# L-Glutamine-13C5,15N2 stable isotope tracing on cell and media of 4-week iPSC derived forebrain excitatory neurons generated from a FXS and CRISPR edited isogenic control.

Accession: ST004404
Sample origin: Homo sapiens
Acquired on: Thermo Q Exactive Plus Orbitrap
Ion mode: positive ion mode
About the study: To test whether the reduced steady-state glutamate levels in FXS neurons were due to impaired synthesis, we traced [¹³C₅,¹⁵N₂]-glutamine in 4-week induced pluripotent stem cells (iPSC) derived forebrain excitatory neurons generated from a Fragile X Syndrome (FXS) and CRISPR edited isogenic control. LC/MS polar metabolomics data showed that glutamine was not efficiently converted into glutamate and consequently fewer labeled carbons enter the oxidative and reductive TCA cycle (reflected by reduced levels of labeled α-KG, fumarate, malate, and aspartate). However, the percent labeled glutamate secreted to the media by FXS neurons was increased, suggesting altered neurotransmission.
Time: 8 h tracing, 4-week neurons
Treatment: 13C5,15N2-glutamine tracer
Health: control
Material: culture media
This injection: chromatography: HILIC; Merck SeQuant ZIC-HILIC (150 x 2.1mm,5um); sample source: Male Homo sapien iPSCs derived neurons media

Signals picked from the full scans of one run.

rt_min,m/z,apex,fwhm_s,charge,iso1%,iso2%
5.24,139.119,1.9e6,6,-,-,-
5.26,86.097,1.1e7,9,-,-,-
5.26,198.084,7.5e5,26,-,-,-
5.26,152.082,7.3e5,33,-,-,-
5.28,110.072,3.9e6,14,-,-,-
5.28,118.087,1.7e6,9,-,-,-
5.28,111.092,1.0e6,21,-,-,-
5.31,83.061,1.1e6,37,-,-,-
5.35,156.077,1.3e6,31,1,8,-
5.38,198.087,6.0e7,31,1,10,3
5.38,118.086,4.8e6,6,-,-,-
5.38,436.186,2.1e6,28,-,-,-
5.40,110.072,4.1e6,14,1,8,-
5.40,239.119,3.4e6,11,-,-,-
5.43,239.079,1.1e6,7,-,-,-
5.45,88.076,4.0e6,24,-,-,-
5.47,239.106,7.5e8,27,1,9,4
5.47,204.123,2.5e7,24,1,11,2
5.47,86.097,1.5e7,13,1,7,-
5.47,284.164,1.1e7,36,1,11,5
5.47,240.104,4.3e6,27,-,-,-
5.47,113.108,2.2e6,46,-,-,-
5.47,139.119,2.0e6,26,-,-,-
5.47,115.123,1.1e6,89,-,-,-
5.47,106.087,7.4e5,26,-,-,-
5.50,477.205,1.2e8,24,1,20,7
5.50,460.215,1.2e6,38,1,29,-
5.50,83.061,9.2e5,72,-,-,-
5.52,715.303,5.9e6,26,1,34,19
5.52,239.096,5.8e6,28,-,-,-
5.52,116.071,2.2e6,24,-,-,-
5.52,239.082,1.5e6,10,-,-,-
5.52,133.099,1.5e6,20,-,-,-
5.52,450.194,1.5e6,38,-,-,-
5.52,953.402,1.2e6,21,1,49,30
5.52,92.111,1.2e6,27,-,-,-
5.54,132.102,3.0e7,31,1,8,-
5.54,86.097,1.6e7,11,-,-,-
5.54,370.200,5.7e6,28,1,13,4
5.54,239.090,2.1e6,27,-,-,-
5.54,87.094,1.2e6,21,-,-,-
5.54,239.067,7.8e5,10,-,-,-
5.57,156.072,1.7e6,7,-,-,-
5.59,118.087,8.6e6,20,1,6,-
5.59,133.032,2.4e6,9,-,-,-
5.59,131.118,1.6e6,31,-,-,-
5.59,239.079,8.7e5,4,-,-,-
5.59,239.130,8.4e5,9,-,-,-
5.61,975.384,1.5e6,36,-,-,-
5.64,515.161,1.1e6,44,1,25,20
5.66,737.286,5.4e6,40,1,31,18
5.66,388.157,1.2e6,16,1,15,-
5.66,104.053,1.2e6,14,-,-,-
5.66,164.092,8.2e5,20,1,10,-
5.69,150.058,1.0e7,13,1,6,5
5.69,499.187,7.4e6,44,1,18,8
5.69,327.206,1.4e6,19,1,15,-
5.69,115.123,1.2e6,61,-,-,-
5.69,79.022,1.2e6,52,-,-,-
5.69,443.196,1.1e6,11,1,23,-
5.71,74.097,5.6e6,9,-,-,-
5.71,133.032,3.6e6,9,1,5,5
5.71,171.149,3.1e6,34,-,-,-
5.71,156.072,3.0e6,13,-,-,-
5.71,139.050,1.2e6,7,1,12,-
5.71,111.092,1.1e6,39,-,-,-
5.71,302.114,8.6e5,13,1,12,-
5.73,261.088,1.2e7,16,1,9,4
5.73,277.062,5.2e6,13,1,8,8
5.73,188.071,4.6e6,16,1,12,-
5.73,88.076,4.3e6,19,-,-,-
5.73,205.097,3.7e6,16,1,10,-
5.73,116.071,2.1e6,12,-,-,-
5.73,147.113,1.1e6,29,1,6,-
5.73,138.049,1.1e6,16,-,-,-
5.73,100.113,1.1e6,77,1,9,-
5.73,127.087,8.6e5,51,-,-,-
5.76,131.118,1.4e6,44,-,-,-
5.76,283.070,1.0e6,12,1,7,-
5.78,74.097,5.3e6,7,-,-,-
5.81,139.050,1.5e6,13,-,-,-
5.83,74.097,5.1e6,7,-,-,-
5.90,74.097,5.0e6,17,-,-,-
5.90,147.113,7.9e5,58,-,-,-
6.00,130.159,3.5e6,26,1,9,-
6.05,128.954,1.1e6,31,-,-,-
6.10,100.113,1.0e6,26,-,-,-
6.14,72.081,5.5e6,20,-,-,-
6.14,104.107,1.1e6,17,-,-,-
6.19,90.092,8.9e5,41,-,-,-
6.22,88.076,4.4e6,33,-,-,-
6.22,127.050,4.3e6,20,1,6,1
6.22,116.071,2.6e6,26,-,-,-
6.22,123.103,1.0e6,7,-,-,-
6.22,81.045,9.1e5,26,-,-,-
6.27,72.082,1.0e7,7,1,6,-
6.27,111.092,1.2e6,13,-,-,-
6.29,189.123,4.3e6,19,1,9,-
6.29,130.086,2.0e6,17,1,6,-
6.34,118.087,2.4e7,16,1,6,1
6.34,72.081,1.2e7,7,1,6,-
6.34,171.113,2.4e6,219,-,-,-
6.34,123.103,1.6e6,7,-,-,-
6.34,104.107,1.3e6,17,-,-,-
6.36,130.159,2.0e6,17,-,-,-
6.36,117.074,1.4e6,6,-,-,-
6.39,74.097,5.5e6,33,-,-,-
6.41,119.081,1.4e6,6,-,-,-
6.41,111.092,1.2e6,9,-,-,-
6.41,123.103,1.2e6,9,-,-,-
6.41,114.067,1.0e6,32,-,-,-
6.43,74.079,9.3e5,7,-,-,-
6.51,116.071,6.1e7,10,1,9,2
6.51,121.088,1.6e7,9,-,-,-
6.51,104.107,1.2e6,14,-,-,-
6.53,70.066,3.2e6,14,1,12,8
6.53,146.165,8.4e5,13,-,-,-
6.53,119.075,7.6e5,10,-,-,-
6.56,74.079,1.6e6,12,-,-,-
6.58,117.068,3.7e6,19,-,-,-
6.58,136.076,3.5e6,7,-,-,-
6.58,122.085,3.1e6,19,-,-,-
6.58,118.071,1.2e6,13,-,-,-
6.58,79.022,9.2e5,9,-,-,-
6.60,117.074,5.7e6,6,1,5,14
6.60,119.081,2.7e6,17,-,-,-
6.60,120.078,1.6e6,19,1,12,-
6.63,111.092,1.3e6,25,-,-,-
6.65,70.066,3.1e6,10,-,-,-
6.65,158.093,1.1e6,16,1,7,-
6.68,182.081,1.7e7,16,1,10,-
6.68,136.076,4.9e6,12,1,8,-
6.68,88.076,4.3e6,6,-,-,-
6.68,165.055,4.2e6,17,1,10,-
6.68,234.077,3.2e6,46,1,8,5
6.68,113.108,2.8e6,97,-,-,-
6.68,188.101,1.7e6,17,1,3,-
6.68,250.051,1.7e6,23,1,8,-
6.68,123.044,1.7e6,17,1,9,-
6.68,226.045,1.4e6,16,1,9,-
6.68,147.044,9.0e5,16,1,10,-
6.68,79.022,8.9e5,49,-,-,-
6.70,74.097,5.9e6,12,-,-,-
6.70,119.049,9.1e5,17,1,11,-
6.75,90.092,1.7e6,23,1,5,-
6.77,146.165,8.2e5,13,-,-,-
6.82,163.116,2.7e6,9,-,-,-
6.84,104.107,1.0e6,13,-,-,-
6.92,163.116,4.2e6,6,-,-,-
6.92,128.954,1.1e6,17,-,-,-
6.94,122.081,7.8e6,12,1,4,-
6.94,111.092,1.3e6,14,-,-,-
6.94,104.071,1.3e6,98,1,6,-
6.94,118.123,1.1e6,17,1,7,-
6.94,123.041,8.0e5,90,-,-,-
6.94,131.118,7.4e5,12,-,-,-
6.97,130.159,1.8e6,26,-,-,-
6.97,146.165,9.0e5,14,-,-,-
6.99,162.113,6.6e7,17,1,8,1
6.99,100.113,9.8e5,145,-,-,-
7.04,198.089,2.5e6,13,1,7,-
7.09,188.035,1.1e6,13,1,7,4
7.11,88.076,4.2e6,10,-,-,-
7.16,166.053,6.7e6,12,1,5,5
7.16,149.027,8.1e5,12,-,-,-
7.18,111.092,1.3e6,14,-,-,-
7.18,259.092,1.1e6,12,1,12,-
7.18,146.118,7.5e5,19,-,-,-
7.21,255.101,1.6e6,12,1,8,4
7.21,247.058,8.5e5,10,1,7,-
7.23,212.095,2.3e7,25,-,-,-
7.33,713.067,1.1e6,9,1,7,78
7.33,711.070,9.6e5,7,1,10,-
7.38,274.092,7.6e5,13,1,12,-
7.40,213.098,1.7e6,25,-,-,-
7.40,214.091,1.1e6,25,-,-,-
7.42,113.108,2.9e6,25,-,-,-
7.42,111.092,1.5e6,10,1,8,-
7.45,205.068,3.5e6,9,1,7,-
7.57,104.107,2.0e6,4,-,-,-
7.57,130.159,1.6e6,49,-,-,-
7.57,250.051,1.0e6,17,-,-,-
7.59,234.077,5.3e6,16,1,10,4
7.59,90.055,2.1e6,6,-,-,-
7.59,114.067,1.4e6,17,-,-,-
7.59,391.101,1.3e6,11,1,16,-
7.62,217.062,5.5e6,9,1,6,4
7.62,195.080,1.9e6,10,1,11,-
7.62,203.053,1.7e6,14,-,-,-
7.62,244.098,1.5e6,14,1,14,4
7.62,233.036,1.1e6,9,-,-,-
7.64,120.066,3.4e7,11,1,5,-
7.64,146.118,1.2e7,17,1,8,5
7.64,74.061,7.4e6,10,1,3,-
7.64,102.055,6.9e6,11,1,4,-
7.64,87.045,1.1e6,14,-,-,-
7.64,124.079,7.9e5,10,-,-,-
7.66,74.097,5.9e6,61,-,-,-
7.69,72.081,2.8e6,27,-,-,-
7.69,132.101,8.2e5,20,-,-,-
